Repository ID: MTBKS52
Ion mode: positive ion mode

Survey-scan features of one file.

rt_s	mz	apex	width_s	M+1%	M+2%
197	727.203	6.8e1	2	-	-
197	130.964	4.6e1	5	-	-
197	342.208	2.6e1	3	-	-
198	374.228	3.1e1	3	-	-
199	295.120	4.2e1	3	-	-
199	171.062	2.4e1	3	-	-
199	441.097	6.7e1	3	-	-
200	757.211	5.9e1	3	-	-
201	265.151	6.4e1	3	-	-
201	232.170	4.3e1	4	-	-
201	568.287	2.0e1	2	-	-
202	730.160	6.0e1	3	-	-
202	581.145	5.5e1	5	41	-
202	526.212	2.3e1	3	-	-
203	524.736	3.4e1	3	-	-
204	599.158	5.8e1	4	-	-
204	389.218	2.2e1	6	-	-
204	551.913	5.2e1	2	95	-
205	147.043	9.4e1	4	-	-
205	339.104	2.6e1	3	-	-
208	693.072	5.9e1	4	-	-
208	316.218	3.1e1	2	-	-
210	279.136	3.4e1	2	-	-
211	130.967	4.6e1	15	-	-
211	186.956	2.6e1	12	-	-
212	259.102	3.0e1	3	-	-
213	113.964	5.6e1	81	-	-
213	457.109	7.2e1	5	-	-
214	279.134	6.9e1	4	-	-
214	334.030	4.1e1	3	-	-
214	377.175	3.1e1	5	-	-
216	1741.434	8.4e1	2	-	-
216	1214.197	8.1e1	3	106	-
216	1163.295	6.7e1	2	-	-
216	612.113	2.4e1	3	-	-
217	1742.412	6.4e1	2	-	-
217	607.597	6.1e1	4	58	-
217	597.147	5.2e1	3	-	-
217	1184.283	3.8e1	3	-	-
217	1216.220	3.4e1	3	88	-
217	681.064	2.9e1	3	-	-
217	338.547	2.1e1	3	38	-
217	427.155	2.9e1	3	-	-
217	611.119	2.1e1	3	-	-
219	130.159	2.8e1	4	-	-
219	391.096	7.1e1	4	-	-
220	295.159	5.8e1	3	-	-
220	449.102	9.5e1	4	23	-
220	467.109	8.3e1	5	-	-
220	727.199	6.7e1	4	-	-
220	444.210	5.9e1	3	-	-
221	467.117	6.6e1	5	-	-
221	845.205	2.5e1	3	-	-
221	728.211	2.4e1	4	-	-
221	452.163	4.6e1	3	-	-
221	293.113	3.1e1	4	-	-
222	147.044	4.2e1	4	-	-
222	263.136	3.0e1	6	-	-
222	111.019	2.5e1	17	-	-
223	401.158	9.2e1	3	-	-
223	255.121	2.8e1	3	-	-
224	158.961	8.1e1	104	-	-
224	130.966	4.5e1	14	-	-
224	128.952	3.8e1	28	-	-
224	420.245	3.1e1	4	-	-
225	727.207	4.8e1	4	-	-
227	634.052	6.5e1	7	-	-
227	604.126	5.4e1	2	-	-
227	1199.245	2.8e1	3	-	-
227	605.119	2.8e1	5	-	-
228	1794.340	6.1e1	4	135	97
228	1763.416	4.5e1	2	-	-
228	1740.410	5.3e1	3	-	-
228	585.822	4.3e1	4	-	-
228	1193.258	2.1e1	5	-	-
229	607.593	7.1e1	6	110	-
229	680.055	5.4e1	6	-	-
229	681.070	5.5e1	4	-	-
229	724.052	3.1e1	4	-	-
230	338.541	2.8e1	4	-	-
231	634.058	7.0e1	4	-	-
231	351.160	3.6e1	3	-	-
232	302.204	2.3e1	4	-	-
233	1710.437	5.9e1	2	-	-
233	207.136	5.4e1	2	-	-
233	1167.269	5.3e1	3	-	-
233	1199.221	4.6e1	3	-	-
233	341.134	6.2e1	4	-	-
233	1183.215	5.4e1	3	-	-
233	1182.200	4.6e1	2	-	-
233	592.105	4.1e1	3	-	-
233	1152.271	3.9e1	3	-	-
233	600.093	3.2e1	4	-	-
234	215.071	3.7e1	3	-	-
234	589.130	2.3e1	4	-	-
234	177.053	4.6e1	5	-	-
235	1274.218	8.9e1	3	98	-
235	411.194	6.4e1	3	-	-
235	649.100	3.2e1	4	-	-
236	1244.283	4.5e1	2	-	-
236	666.070	4.2e1	4	-	-
236	1277.218	2.9e1	2	-	-
236	1832.456	2.8e1	2	-	-
236	442.121	2.5e1	4	-	-
236	545.036	2.5e1	3	-	-
236	625.146	2.2e1	3	-	-
238	757.209	7.8e1	3	-	-
238	640.263	7.1e1	3	-	-
238	186.956	2.4e1	10	-	-
239	422.156	9.8e1	4	35	-
239	334.130	2.2e1	3	-	-
240	355.061	2.5e1	4	-	-
240	765.358	2.8e1	4	103	-
241	583.161	2.0e1	4	-	-
242	610.260	8.5e1	3	-	-
242	357.110	6.9e1	3	-	-
242	209.152	6.7e1	2	-	-
242	411.197	5.3e1	3	-	-
242	645.287	2.9e1	4	-	-
242	416.222	2.7e1	3	-	-
243	127.074	3.2e1	2	-	-
243	592.103	6.3e1	3	-	-
243	619.065	5.6e1	4	-	-
243	664.073	5.2e1	5	-	-
243	452.220	5.1e1	5	-	-
243	665.075	4.7e1	4	-	-
243	1167.246	2.7e1	3	67	-
243	330.544	2.6e1	4	31	-
244	1746.350	9.5e1	2	101	68
244	1715.418	5.9e1	3	92	-
244	529.124	2.8e1	4	-	-
245	1294.186	9.5e1	3	84	-
245	925.189	8.9e1	3	-	-
246	437.983	7.9e1	3	-	-
246	787.219	6.7e1	3	-	-
246	1407.182	3.8e1	2	-	-
246	437.990	8.8e1	5	-	-
246	436.007	4.5e1	3	-	-
246	361.044	3.1e1	4	-	-
247	431.093	8.5e1	3	-	-
247	613.153	3.7e1	3	-	-
248	151.038	5.3e1	3	-	-
248	447.088	3.4e1	3	-	-
248	1035.226	2.2e1	4	-	-
249	691.303	5.5e1	4	-	-
249	589.598	2.2e1	3	-	-
249	618.058	7.5e1	4	-	-
249	642.269	4.5e1	2	-	-
249	691.636	3.3e1	4	-	-
250	1693.430	8.0e1	2	82	-
250	619.067	7.1e1	4	-	-
250	603.105	4.6e1	5	-	-
250	445.108	4.2e1	4	-	-
250	592.250	3.5e1	6	-	-
250	591.600	2.6e1	5	-	-
250	592.101	5.3e1	3	60	-
250	567.334	4.5e1	6	-	-
250	1747.365	3.9e1	2	-	-
250	593.130	3.9e1	6	-	-
250	565.718	3.4e1	4	-	-
251	303.138	7.9e1	2	-	-
251	664.063	4.3e1	5	-	-
251	551.126	4.1e1	4	-	-
251	330.549	2.2e1	5	-	-
251	181.047	5.2e1	3	-	-
251	665.076	2.5e1	7	-	-
252	563.202	9.5e1	2	-	-
253	607.117	2.6e1	3	-	-
253	577.150	4.3e1	3	-	-
253	635.229	3.9e1	3	-	-
253	594.140	3.0e1	4	-	-
253	648.082	2.4e1	4	-	-
254	493.131	5.6e1	3	-	-
254	593.140	3.2e1	4	-	-
254	758.214	2.3e1	7	-	-
255	481.253	2.7e1	4	-	-
255	801.231	2.2e1	3	-	-
256	237.187	8.6e1	4	-	-
256	168.064	3.4e1	3	-	-
256	235.551	2.7e1	2	-	-
257	563.204	4.7e1	4	-	-
257	533.158	3.0e1	3	30	-
257	1190.307	2.5e1	2	-	-
258	435.222	3.2e1	3	-	-
258	536.221	9.6e1	3	-	-
258	636.233	9.6e1	4	40	-
258	918.361	2.6e1	4	-	-
259	279.166	5.2e1	3	-	-
259	787.220	2.8e1	4	-	-
260	577.151	6.7e1	3	-	-
260	593.154	4.7e1	6	-	-
261	128.952	3.8e1	6	-	-
261	579.166	4.1e1	3	-	-
262	611.155	6.7e1	12	-	-
263	573.084	6.4e1	4	-	-
263	337.060	5.7e1	4	-	-
263	621.210	3.1e1	2	-	-
263	536.222	7.7e1	3	35	-
263	105.032	7.0e1	2	-	-
263	518.213	6.4e1	3	-	-
263	197.080	6.0e1	3	-	-
263	812.106	4.7e1	3	-	-
263	202.091	3.3e1	3	-	-
263	147.044	2.5e1	5	-	-
263	664.068	2.3e1	3	-	-
264	566.151	9.4e1	3	-	-
264	542.202	2.8e1	3	-	-
264	772.214	3.3e1	3	-	-
264	345.152	2.9e1	4	-	-
265	623.119	6.3e1	5	-	-
265	801.176	5.3e1	4	75	-
265	842.128	2.6e1	3	-	-
265	651.608	2.1e1	3	-	-
266	809.184	7.3e1	2	-	-
266	1302.250	6.8e1	3	93	-
266	1433.336	3.4e1	3	-	-
266	235.179	3.1e1	7	-	-
267	518.202	3.4e1	3	-	-
267	580.171	2.9e1	6	-	-
268	804.405	3.9e1	5	-	-
268	141.958	2.8e1	49	-	-
268	209.078	2.8e1	5	-	-
269	579.164	9.6e1	10	-	-
269	611.150	6.2e1	8	-	-
269	128.951	3.7e1	11	-	-
269	186.956	2.2e1	6	-	-
269	577.146	4.8e1	6	-	-
270	736.732	6.4e1	4	129	-
271	802.216	5.9e1	3	-	-
271	359.228	2.8e1	3	-	-
271	597.155	3.6e1	5	-	-
272	715.126	9.8e1	4	-	-
272	682.135	7.1e1	3	-	-
272	201.123	2.2e1	3	-	-
272	699.146	2.1e1	5	-	-
273	566.162	2.6e1	5	-	-
273	578.142	2.1e1	7	-	-
274	423.123	4.3e1	5	-	-
274	594.244	3.2e1	5	-	-
275	759.194	3.2e1	4	-	-
277	461.761	5.3e1	2	-	-
277	128.952	3.9e1	19	-	-
277	756.314	3.6e1	10	-	-
277	163.131	3.2e1	3	-	-
278	356.227	3.6e1	4	-	-
278	370.243	8.8e1	4	-	-
279	233.082	6.4e1	3	-	-
279	369.120	5.1e1	3	-	-
279	559.161	7.2e1	4	-	-
280	137.058	8.8e1	3	-	-
281	609.182	9.0e1	5	-	-
281	789.197	4.8e1	4	-	-
281	610.170	3.1e1	4	-	-
281	303.044	8.9e1	4	-	-
281	165.054	8.6e1	3	-	-
281	596.162	5.4e1	10	-	-
281	289.986	4.0e1	3	-	-
281	857.182	3.4e1	3	-	-
281	375.004	2.4e1	4	-	-
282	545.194	9.7e1	4	-	-
282	313.140	7.9e1	2	-	-
282	540.238	6.4e1	3	-	-
282	561.168	2.5e1	4	-	-
283	186.959	2.8e1	8	-	-
283	589.188	3.6e1	2	-	-
284	533.197	4.1e1	2	-	-
284	573.190	2.1e1	3	-	-
285	130.966	5.4e1	48	-	-
285	591.198	2.1e1	4	-	-
285	831.228	5.0e1	3	73	-
286	801.227	5.4e1	4	-	-
286	344.256	4.0e1	3	-	-
286	479.115	8.2e1	3	-	-
286	623.233	4.3e1	3	-	-
286	141.960	3.0e1	8	-	-
287	626.291	4.4e1	3	-	-
287	343.114	3.0e1	3	-	-
287	787.205	4.5e1	4	-	-
288	596.173	4.1e1	3	-	-
289	113.964	5.8e1	9	-	-
289	677.192	3.0e1	5	-	-
289	207.063	5.7e1	3	-	-
290	758.010	6.5e1	4	137	-
290	503.189	2.7e1	3	-	-
290	303.046	3.2e1	3	-	-
291	624.275	6.7e1	15	-	-
291	854.129	5.6e1	4	-	-
291	165.052	5.0e1	2	-	-
291	678.076	3.3e1	3	-	-
291	857.137	2.2e1	4	-	-
291	428.068	2.1e1	3	-	-
291	1601.432	9.0e1	2	-	-
291	805.518	4.4e1	4	-	-
291	833.204	4.3e1	5	39	-
291	856.144	3.1e1	4	-	-
291	1627.346	2.4e1	2	-	-
292	763.178	7.9e1	4	-	-
292	1594.344	7.8e1	6	111	67
292	1511.401	5.7e1	3	-	-
292	624.268	5.0e1	8	-	-
292	1264.329	4.2e1	2	-	-
292	1563.387	3.9e1	4	-	-
292	1534.350	2.9e1	2	-	-
292	211.133	2.8e1	3	-	-
292	816.196	2.7e1	4	-	-
292	812.668	2.5e1	2	102	-
293	1564.353	6.1e1	4	91	-
293	776.792	3.1e1	3	-	-
293	1597.319	3.0e1	3	-	-
293	729.346	2.2e1	3	-	-
293	826.138	4.6e1	4	-	-
293	785.176	3.8e1	5	-	-
293	414.056	2.1e1	4	-	-
293	798.663	2.0e1	4	-	-
294	785.195	3.5e1	4	-	-
294	787.183	2.3e1	7	-	-
294	625.175	5.3e1	3	-	-
294	111.020	2.7e1	5	-	-
295	626.279	3.1e1	3	-	-
295	641.167	2.3e1	2	-	-
295	386.124	2.3e1	5	-	-
296	301.072	8.5e1	3	-	-
296	463.124	6.3e1	3	-	-
296	596.275	7.8e1	5	-	-
296	625.168	2.7e1	3	-	-
297	207.061	7.3e1	4	-	-
297	717.196	5.7e1	3	50	-
297	225.075	3.2e1	3	-	-
297	319.047	2.4e1	3	-	-
297	579.161	6.3e1	4	-	-
298	581.147	5.5e1	3	37	-
298	273.169	2.1e1	4	-	-
298	401.155	7.9e1	3	-	-
298	355.116	6.4e1	4	19	-
298	557.161	2.6e1	2	-	-
299	182.191	8.9e1	4	-	-
299	594.262	8.6e1	4	-	-
299	348.074	2.4e1	4	-	-
300	672.187	4.9e1	5	-	-
300	700.183	4.7e1	3	-	-
300	141.962	2.5e1	11	-	-
301	487.215	3.2e1	4	-	-
301	515.184	6.4e1	3	-	-
301	113.963	5.2e1	22	-	-
301	596.168	4.6e1	4	-	-
301	649.244	3.3e1	3	-	-
301	141.957	2.6e1	6	-	-
302	569.814	7.4e1	3	-	-
302	189.090	4.4e1	3	-	-
302	207.097	2.1e1	3	-	-
302	661.168	6.7e1	3	-	-
302	638.190	3.8e1	3	-	-
302	209.157	3.0e1	3	-	-
303	493.132	3.5e1	5	-	-
303	539.257	3.0e1	3	-	-
303	701.168	2.5e1	6	-	-
304	589.183	8.2e1	2	27	-
304	341.138	3.3e1	3	-	-
304	538.263	2.5e1	6	-	-
304	311.129	2.2e1	3	-	-
304	596.272	5.7e1	6	-	-
305	347.073	8.5e1	3	-	-
305	509.125	7.1e1	3	-	-
306	130.966	5.2e1	17	-	-
307	763.180	5.5e1	3	-	-
307	177.055	3.5e1	4	-	-
307	307.099	2.3e1	4	-	-
307	838.713	2.2e1	5	-	-
308	552.248	7.2e1	5	43	-
308	393.194	5.0e1	3	-	-
308	570.183	5.0e1	2	-	-
308	596.170	3.7e1	4	-	-
309	787.197	5.4e1	3	74	-
309	804.229	3.2e1	3	-	-
309	191.141	3.1e1	4	-	-
310	655.175	3.2e1	4	-	-
311	639.179	9.4e1	4	37	-
311	793.191	5.1e1	4	-	-
311	610.305	2.6e1	2	-	-
311	588.318	5.9e1	2	-	-
311	589.308	2.5e1	3	-	-
312	433.106	3.9e1	3	-	-
313	130.968	3.3e1	3	-	-
313	786.209	2.4e1	3	85	-
314	209.151	5.6e1	3	-	-
314	801.235	7.4e1	2	-	-
314	263.969	4.7e1	4	-	-
314	743.241	3.1e1	3	-	-
315	105.032	3.2e1	4	-	-
315	401.154	5.4e1	5	25	-
315	550.244	3.4e1	5	44	-
316	773.204	2.1e1	5	-	-
316	891.164	8.2e1	3	-	-
316	843.167	3.2e1	4	-	-
317	538.246	2.9e1	5	-	-
317	113.963	4.2e1	4	-	-
317	128.950	3.5e1	7	-	-
318	771.219	7.2e1	4	-	-
318	633.083	3.0e1	4	-	-
318	1007.234	7.0e1	3	55	-
